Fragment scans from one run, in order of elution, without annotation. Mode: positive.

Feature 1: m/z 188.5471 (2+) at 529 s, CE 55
mz[273.044] = 2; mz[208.049] = 2; mz[206.034] = 2
mz[196.052] = 7; mz[195.044] = 6; mz[180.089] = 16
mz[179.086] = 100; mz[178.078] = 93; mz[177.070] = 2
mz[177.034] = 5; mz[173.032] = 2; mz[172.028] = 41
mz[168.057] = 2; mz[155.021] = 2; mz[154.018] = 37
mz[146.060] = 2; mz[142.018] = 4; mz[136.007] = 7
mz[128.951] = 3; mz[124.007] = 5; mz[86.097] = 3
mz[84.960] = 3; mz[70.066] = 9; mz[56.966] = 23

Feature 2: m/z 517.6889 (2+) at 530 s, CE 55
mz[341.133] = 3; mz[326.124] = 2; mz[324.146] = 2
mz[308.113] = 6; mz[307.137] = 3; mz[306.134] = 7
mz[304.873] = 3; mz[235.093] = 3; mz[202.946] = 2
mz[180.089] = 11; mz[179.086] = 100; mz[178.078] = 35
mz[156.051] = 5; mz[151.072] = 2; mz[146.066] = 8
mz[128.056] = 16; mz[116.071] = 6; mz[114.055] = 10

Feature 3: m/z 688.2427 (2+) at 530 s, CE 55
mz[394.097] = 5; mz[376.085] = 3; mz[360.121] = 4
mz[351.184] = 3; mz[324.091] = 6; mz[322.112] = 3
mz[310.111] = 4; mz[306.080] = 3; mz[304.100] = 2
mz[296.059] = 2; mz[292.101] = 11; mz[291.054] = 4
mz[281.143] = 4; mz[274.047] = 3; mz[273.044] = 24
mz[271.064] = 6; mz[264.069] = 2; mz[263.132] = 2
mz[263.068] = 3; mz[259.064] = 7; mz[255.033] = 6
mz[253.054] = 6; mz[242.057] = 2; mz[241.054] = 20
mz[223.043] = 3; mz[203.839] = 2; mz[180.089] = 15
mz[179.086] = 100; mz[178.078] = 37; mz[158.039] = 5
mz[154.018] = 2; mz[148.055] = 3; mz[146.040] = 4
mz[136.076] = 2; mz[116.071] = 5; mz[114.055] = 6

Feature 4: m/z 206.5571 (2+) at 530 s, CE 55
mz[304.878] = 45; mz[304.861] = 20; mz[282.349] = 20
mz[278.058] = 18; mz[220.668] = 16; mz[204.755] = 82
mz[202.433] = 16; mz[180.089] = 24; mz[179.086] = 100
mz[178.078] = 46; mz[160.006] = 26; mz[149.024] = 20
mz[143.064] = 17; mz[141.995] = 22; mz[97.060] = 17
mz[95.086] = 17; mz[90.303] = 18; mz[84.553] = 20
mz[82.258] = 18; mz[77.426] = 17; mz[74.281] = 17
mz[71.328] = 20; mz[71.324] = 23; mz[71.280] = 22
mz[71.190] = 25; mz[71.148] = 19; mz[68.336] = 18
mz[60.250] = 18; mz[52.177] = 16

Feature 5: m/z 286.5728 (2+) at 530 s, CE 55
mz[324.091] = 3; mz[304.881] = 3; mz[296.060] = 5
mz[292.101] = 5; mz[291.054] = 12; mz[274.046] = 6
mz[273.044] = 44; mz[271.028] = 7; mz[268.291] = 4
mz[264.070] = 4; mz[259.065] = 15; mz[255.033] = 13
mz[242.058] = 4; mz[241.054] = 38; mz[223.044] = 4
mz[205.031] = 3; mz[198.063] = 14; mz[197.060] = 100
mz[190.039] = 7; mz[180.089] = 7; mz[179.086] = 45
mz[178.078] = 42; mz[172.028] = 13; mz[169.065] = 4
mz[154.073] = 6; mz[154.018] = 12; mz[153.070] = 55
mz[152.062] = 27; mz[142.018] = 3; mz[141.070] = 3
mz[124.007] = 3; mz[95.086] = 3; mz[70.066] = 6
mz[69.071] = 3; mz[57.071] = 3; mz[56.966] = 13

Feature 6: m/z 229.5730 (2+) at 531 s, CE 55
mz[273.043] = 3; mz[241.054] = 2; mz[213.055] = 3
mz[208.049] = 6; mz[206.034] = 2; mz[195.044] = 4
mz[190.039] = 16; mz[188.023] = 5; mz[180.089] = 14
mz[179.086] = 100; mz[178.078] = 35; mz[177.034] = 3
mz[172.028] = 31; mz[154.018] = 27; mz[136.007] = 5
mz[124.007] = 2; mz[70.066] = 5; mz[56.966] = 9

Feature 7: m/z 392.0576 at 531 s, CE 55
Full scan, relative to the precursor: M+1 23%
mz[322.052] = 5; mz[308.073] = 5; mz[288.047] = 7
mz[287.000] = 5; mz[271.005] = 9; mz[268.990] = 13
mz[255.010] = 3; mz[252.995] = 6; mz[239.015] = 21
mz[181.065] = 3; mz[179.086] = 13; mz[178.078] = 7
mz[166.079] = 2; mz[166.073] = 4; mz[165.070] = 100
mz[149.023] = 6; mz[139.979] = 8; mz[68.050] = 2

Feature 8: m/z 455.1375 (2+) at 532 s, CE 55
mz[394.097] = 4; mz[376.087] = 2; mz[324.092] = 4
mz[304.864] = 2; mz[292.101] = 6; mz[274.046] = 3
mz[273.044] = 15; mz[271.064] = 4; mz[259.064] = 3
mz[255.033] = 4; mz[253.054] = 4; mz[241.054] = 13
mz[203.715] = 5; mz[180.089] = 16; mz[179.086] = 100
mz[178.078] = 41; mz[154.018] = 2; mz[107.086] = 2
mz[86.097] = 3; mz[84.081] = 7; mz[70.066] = 2

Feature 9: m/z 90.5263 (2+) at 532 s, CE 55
mz[154.990] = 6; mz[131.974] = 26; mz[119.432] = 6
mz[117.959] = 6; mz[116.972] = 6; mz[115.964] = 21
mz[115.854] = 5; mz[113.964] = 100; mz[99.513] = 6
mz[98.512] = 9; mz[96.022] = 6; mz[96.010] = 8
mz[88.005] = 8; mz[87.005] = 39; mz[81.124] = 6
mz[77.732] = 6; mz[77.707] = 6; mz[77.703] = 5
mz[75.737] = 6; mz[74.503] = 7; mz[74.425] = 5
mz[72.938] = 21; mz[72.395] = 6; mz[72.081] = 11
mz[71.481] = 5; mz[71.419] = 7; mz[69.223] = 5
mz[68.953] = 14; mz[67.511] = 8; mz[66.013] = 7
mz[65.895] = 7; mz[65.039] = 11; mz[63.497] = 6
mz[61.046] = 6; mz[58.505] = 7; mz[56.966] = 22

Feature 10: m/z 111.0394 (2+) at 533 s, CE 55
mz[202.788] = 100; mz[199.553] = 15; mz[192.038] = 13
mz[157.555] = 16; mz[157.224] = 14; mz[107.476] = 14
mz[105.537] = 35; mz[105.004] = 17; mz[97.184] = 13
mz[96.531] = 22; mz[92.719] = 14; mz[92.676] = 16
mz[92.611] = 15; mz[87.526] = 14; mz[81.141] = 16
mz[81.071] = 16; mz[78.995] = 22; mz[74.449] = 14
mz[74.406] = 16; mz[74.378] = 15; mz[71.421] = 14
mz[71.386] = 14; mz[70.943] = 38; mz[69.071] = 26
mz[68.549] = 17; mz[68.493] = 14; mz[65.926] = 13
mz[65.897] = 15; mz[61.043] = 13; mz[59.796] = 12
mz[58.787] = 14; mz[57.119] = 13; mz[56.351] = 12

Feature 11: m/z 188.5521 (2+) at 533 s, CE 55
mz[273.044] = 3; mz[241.054] = 2; mz[208.049] = 3
mz[206.034] = 3; mz[197.055] = 3; mz[196.052] = 12
mz[195.044] = 6; mz[180.089] = 18; mz[179.086] = 100
mz[178.078] = 94; mz[177.034] = 6; mz[173.032] = 3
mz[172.028] = 42; mz[168.057] = 6; mz[154.018] = 37
mz[146.961] = 3; mz[142.018] = 5; mz[136.007] = 7
mz[128.951] = 5; mz[124.007] = 5; mz[99.045] = 4
mz[84.960] = 3; mz[70.066] = 7; mz[56.966] = 22
mz[55.935] = 3

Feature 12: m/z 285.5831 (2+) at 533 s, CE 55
mz[291.054] = 2; mz[273.044] = 9; mz[271.028] = 2
mz[269.048] = 2; mz[257.040] = 3; mz[255.033] = 3
mz[241.056] = 6; mz[241.044] = 3; mz[234.029] = 2
mz[213.055] = 2; mz[208.050] = 7; mz[206.034] = 3
mz[202.670] = 7; mz[197.060] = 18; mz[190.039] = 15
mz[188.023] = 6; mz[180.089] = 12; mz[179.086] = 100
mz[178.078] = 74; mz[177.070] = 2; mz[177.034] = 3
mz[172.028] = 25; mz[156.034] = 3; mz[154.018] = 22
mz[153.070] = 10; mz[152.062] = 5; mz[144.034] = 3
mz[142.018] = 3; mz[136.007] = 3; mz[124.007] = 5
mz[70.066] = 3; mz[57.071] = 3; mz[56.966] = 18

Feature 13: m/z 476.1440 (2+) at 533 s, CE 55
mz[394.096] = 4; mz[324.090] = 3; mz[310.112] = 3
mz[306.134] = 3; mz[292.101] = 8; mz[291.054] = 3
mz[273.044] = 16; mz[271.065] = 4; mz[259.064] = 5
mz[255.033] = 5; mz[253.054] = 5; mz[241.054] = 15
mz[180.089] = 13; mz[179.086] = 100; mz[178.078] = 42
mz[172.029] = 2; mz[146.066] = 3; mz[144.033] = 2
mz[128.056] = 6; mz[70.066] = 5

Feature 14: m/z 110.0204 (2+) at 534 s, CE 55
mz[169.157] = 5; mz[144.859] = 5; mz[116.481] = 9
mz[107.476] = 7; mz[105.536] = 8; mz[105.004] = 31
mz[100.025] = 16; mz[96.531] = 14; mz[86.994] = 9
mz[83.061] = 9; mz[83.050] = 9; mz[82.066] = 8
mz[81.071] = 10; mz[78.995] = 6; mz[74.253] = 7
mz[68.953] = 100; mz[68.453] = 19; mz[67.055] = 25
mz[65.818] = 7; mz[58.677] = 5; mz[57.673] = 5
mz[57.547] = 5; mz[55.055] = 7; mz[54.584] = 5
mz[54.554] = 6

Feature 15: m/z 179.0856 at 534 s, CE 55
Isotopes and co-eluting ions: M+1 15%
mz[179.086] = 100; mz[177.070] = 3

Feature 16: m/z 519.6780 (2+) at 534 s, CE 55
mz[394.096] = 5; mz[376.086] = 3; mz[324.091] = 6
mz[322.112] = 2; mz[310.111] = 4; mz[306.081] = 3
mz[304.866] = 3; mz[304.101] = 2; mz[296.060] = 2
mz[292.101] = 13; mz[291.054] = 6; mz[274.047] = 3
mz[273.043] = 26; mz[271.065] = 8; mz[264.070] = 3
mz[259.064] = 7; mz[255.033] = 8; mz[253.054] = 6
mz[242.057] = 4; mz[241.054] = 24; mz[223.043] = 4
mz[202.122] = 7; mz[180.089] = 16; mz[179.086] = 100
mz[178.078] = 37; mz[172.028] = 3; mz[165.066] = 7
mz[144.034] = 2; mz[116.071] = 3; mz[114.055] = 7

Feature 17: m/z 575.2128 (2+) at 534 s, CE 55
mz[475.154] = 4; mz[320.986] = 2; mz[292.101] = 2
mz[289.107] = 3; mz[275.049] = 4; mz[273.044] = 5
mz[271.097] = 5; mz[271.065] = 2; mz[257.039] = 7
mz[255.033] = 2; mz[253.086] = 4; mz[241.054] = 5
mz[202.039] = 4; mz[180.089] = 10; mz[179.086] = 100
mz[178.078] = 33; mz[176.050] = 3; mz[158.039] = 15
mz[148.055] = 2; mz[116.071] = 3; mz[114.055] = 5

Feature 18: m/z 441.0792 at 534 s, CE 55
mz[298.057] = 14; mz[191.077] = 3; mz[180.089] = 20
mz[179.086] = 45; mz[178.078] = 23; mz[166.073] = 3
mz[165.070] = 100; mz[149.989] = 2; mz[138.034] = 2
mz[132.987] = 7; mz[95.086] = 3; mz[86.097] = 2
mz[84.081] = 4; mz[81.071] = 2; mz[70.066] = 5
mz[60.056] = 3

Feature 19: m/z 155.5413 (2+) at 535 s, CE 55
mz[304.868] = 4; mz[203.041] = 5; mz[131.974] = 31
mz[127.087] = 7; mz[113.964] = 81; mz[108.959] = 8
mz[98.061] = 3; mz[90.948] = 50; mz[82.066] = 3
mz[73.938] = 2; mz[72.938] = 100; mz[70.066] = 10

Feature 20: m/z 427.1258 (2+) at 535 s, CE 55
mz[292.101] = 3; mz[273.044] = 7; mz[259.065] = 3
mz[255.034] = 3; mz[241.053] = 7; mz[208.050] = 5
mz[195.081] = 3; mz[190.039] = 11; mz[188.023] = 3
mz[186.035] = 2; mz[180.089] = 15; mz[179.086] = 100
mz[178.078] = 43; mz[172.028] = 9; mz[167.086] = 5
mz[156.034] = 2; mz[154.018] = 7; mz[125.016] = 13
mz[120.081] = 3

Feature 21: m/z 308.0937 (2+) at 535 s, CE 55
mz[324.091] = 3; mz[296.060] = 3; mz[292.101] = 6
mz[291.055] = 5; mz[274.047] = 3; mz[273.044] = 20
mz[271.065] = 2; mz[264.070] = 3; mz[259.065] = 5
mz[255.033] = 6; mz[253.054] = 3; mz[242.057] = 3
mz[241.054] = 18; mz[223.044] = 2; mz[208.049] = 6
mz[206.196] = 2; mz[206.034] = 2; mz[198.064] = 4
mz[197.060] = 17; mz[190.039] = 16; mz[188.023] = 2
mz[180.089] = 12; mz[179.086] = 100; mz[178.078] = 78
mz[172.028] = 12; mz[165.070] = 4; mz[154.018] = 8
mz[153.070] = 8; mz[152.062] = 3; mz[81.071] = 2
mz[74.024] = 3; mz[56.966] = 8

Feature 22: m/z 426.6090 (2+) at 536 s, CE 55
mz[292.101] = 3; mz[273.044] = 6; mz[255.034] = 3
mz[241.054] = 5; mz[213.055] = 2; mz[208.050] = 4
mz[190.039] = 13; mz[188.023] = 5; mz[186.035] = 2
mz[180.089] = 13; mz[179.086] = 100; mz[178.078] = 42
mz[177.070] = 2; mz[172.028] = 11; mz[167.086] = 6
mz[154.018] = 8; mz[125.016] = 16

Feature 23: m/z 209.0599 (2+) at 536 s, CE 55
mz[273.044] = 3; mz[241.054] = 2; mz[206.034] = 2
mz[190.039] = 14; mz[188.023] = 5; mz[181.065] = 12
mz[180.089] = 15; mz[179.086] = 100; mz[178.078] = 48
mz[177.034] = 3; mz[172.028] = 33; mz[154.018] = 38
mz[153.070] = 3; mz[136.007] = 8; mz[124.007] = 3
mz[84.960] = 2; mz[70.066] = 6; mz[56.966] = 14

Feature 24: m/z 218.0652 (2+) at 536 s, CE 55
mz[414.573] = 5; mz[304.886] = 8; mz[304.864] = 17
mz[284.750] = 5; mz[273.396] = 5; mz[270.728] = 6
mz[241.016] = 6; mz[203.205] = 36; mz[180.090] = 32
mz[179.086] = 100; mz[178.078] = 57; mz[177.070] = 15
mz[160.006] = 17; mz[154.272] = 5; mz[153.769] = 5
mz[143.996] = 12; mz[141.995] = 40; mz[137.330] = 5
mz[123.307] = 5; mz[120.682] = 5; mz[114.056] = 8
mz[107.935] = 5; mz[107.475] = 5; mz[80.506] = 6
mz[74.558] = 5; mz[72.938] = 6; mz[72.390] = 5
mz[71.537] = 4; mz[70.066] = 11; mz[68.780] = 5
mz[68.754] = 5; mz[68.050] = 8; mz[66.121] = 5
mz[66.085] = 6; mz[62.870] = 5; mz[55.049] = 4

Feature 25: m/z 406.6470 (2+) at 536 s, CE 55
mz[320.986] = 12; mz[315.087] = 3; mz[273.044] = 9
mz[271.097] = 4; mz[271.064] = 2; mz[259.064] = 3
mz[255.034] = 2; mz[253.054] = 2; mz[241.054] = 7
mz[204.925] = 3; mz[198.063] = 3; mz[197.060] = 13
mz[190.039] = 2; mz[180.089] = 14; mz[179.086] = 100
mz[178.078] = 43; mz[172.028] = 4; mz[165.070] = 3
mz[154.908] = 5; mz[154.018] = 3; mz[153.070] = 5
mz[144.033] = 2; mz[128.056] = 3; mz[116.071] = 3
mz[114.056] = 4; mz[70.066] = 11; mz[56.966] = 4

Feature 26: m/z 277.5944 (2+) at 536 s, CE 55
mz[304.867] = 6; mz[274.047] = 4; mz[273.071] = 5
mz[273.044] = 6; mz[272.063] = 3; mz[271.028] = 8
mz[255.060] = 30; mz[254.052] = 15; mz[253.071] = 3
mz[242.057] = 3; mz[206.427] = 8; mz[197.060] = 3
mz[185.071] = 33; mz[180.089] = 10; mz[179.086] = 100
mz[178.078] = 73; mz[176.077] = 4; mz[167.061] = 6
mz[165.070] = 10; mz[158.066] = 16; mz[156.051] = 12
mz[149.023] = 4; mz[138.040] = 4; mz[121.102] = 4
mz[107.086] = 7; mz[105.070] = 5; mz[104.020] = 7
mz[98.061] = 5; mz[95.086] = 4; mz[93.070] = 12
mz[91.055] = 9; mz[81.071] = 7; mz[79.055] = 9
mz[70.066] = 5; mz[67.055] = 5; mz[56.966] = 5

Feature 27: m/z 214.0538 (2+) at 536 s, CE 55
mz[301.038] = 5; mz[292.065] = 4; mz[287.060] = 14
mz[283.028] = 11; mz[270.052] = 4; mz[269.049] = 20
mz[214.050] = 8; mz[205.076] = 12; mz[195.081] = 21
mz[194.073] = 39; mz[193.065] = 4; mz[179.086] = 5
mz[178.078] = 12; mz[177.070] = 9; mz[168.089] = 7
mz[167.086] = 44; mz[166.078] = 59; mz[165.070] = 43
mz[164.547] = 6; mz[155.541] = 21; mz[153.540] = 4
mz[153.039] = 43; mz[152.535] = 7; mz[152.062] = 5
mz[146.536] = 9; mz[144.535] = 14; mz[144.033] = 100
mz[141.544] = 6; mz[139.041] = 20; mz[135.028] = 25
mz[130.036] = 22; mz[122.084] = 26; mz[84.960] = 4
mz[72.081] = 5; mz[70.066] = 69; mz[56.966] = 30

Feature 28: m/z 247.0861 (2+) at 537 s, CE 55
mz[405.484] = 5; mz[273.043] = 10; mz[259.064] = 7
mz[247.087] = 100; mz[241.053] = 6; mz[225.044] = 7
mz[224.927] = 7; mz[219.092] = 13; mz[211.018] = 8
mz[195.081] = 6; mz[194.073] = 34; mz[180.089] = 13
mz[179.086] = 94; mz[178.078] = 35; mz[167.086] = 5
mz[166.078] = 25; mz[166.070] = 6; mz[165.065] = 68
mz[148.040] = 56; mz[130.029] = 7; mz[122.060] = 26
mz[120.081] = 10; mz[105.034] = 13; mz[100.963] = 5
mz[83.086] = 12; mz[79.055] = 7; mz[77.615] = 5
mz[71.045] = 5; mz[71.042] = 5; mz[70.974] = 6
mz[70.066] = 15; mz[65.519] = 6; mz[65.467] = 5
mz[56.966] = 11; mz[55.055] = 9; mz[51.998] = 5

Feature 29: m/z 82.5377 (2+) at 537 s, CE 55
mz[148.969] = 6; mz[113.669] = 3; mz[110.426] = 4
mz[100.025] = 10; mz[97.031] = 5; mz[90.500] = 4
mz[88.024] = 8; mz[82.538] = 13; mz[80.536] = 4
mz[79.019] = 6; mz[77.669] = 3; mz[76.516] = 8
mz[74.356] = 4; mz[73.533] = 3; mz[71.530] = 4
mz[71.191] = 3; mz[71.030] = 46; mz[67.511] = 18
mz[65.871] = 4; mz[63.252] = 4; mz[59.522] = 4
mz[58.505] = 9; mz[56.966] = 100; mz[55.055] = 20

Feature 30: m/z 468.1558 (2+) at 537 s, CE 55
mz[308.113] = 4; mz[306.134] = 4; mz[203.571] = 3
mz[180.089] = 12; mz[179.086] = 100; mz[178.078] = 40
mz[167.086] = 3; mz[156.051] = 3; mz[151.072] = 2
mz[146.067] = 5; mz[128.056] = 10; mz[70.066] = 10

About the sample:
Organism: Bacteroides thetaiotaomicron
Mass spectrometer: Thermo Q-Exactive HF
Material: microbial cells
Time: 24 h
Method: Fmoc-derivatization-LC-HRMS
Strain: ATCC 29148
Treatment: 13C-labelled inulin tracer
Dataset: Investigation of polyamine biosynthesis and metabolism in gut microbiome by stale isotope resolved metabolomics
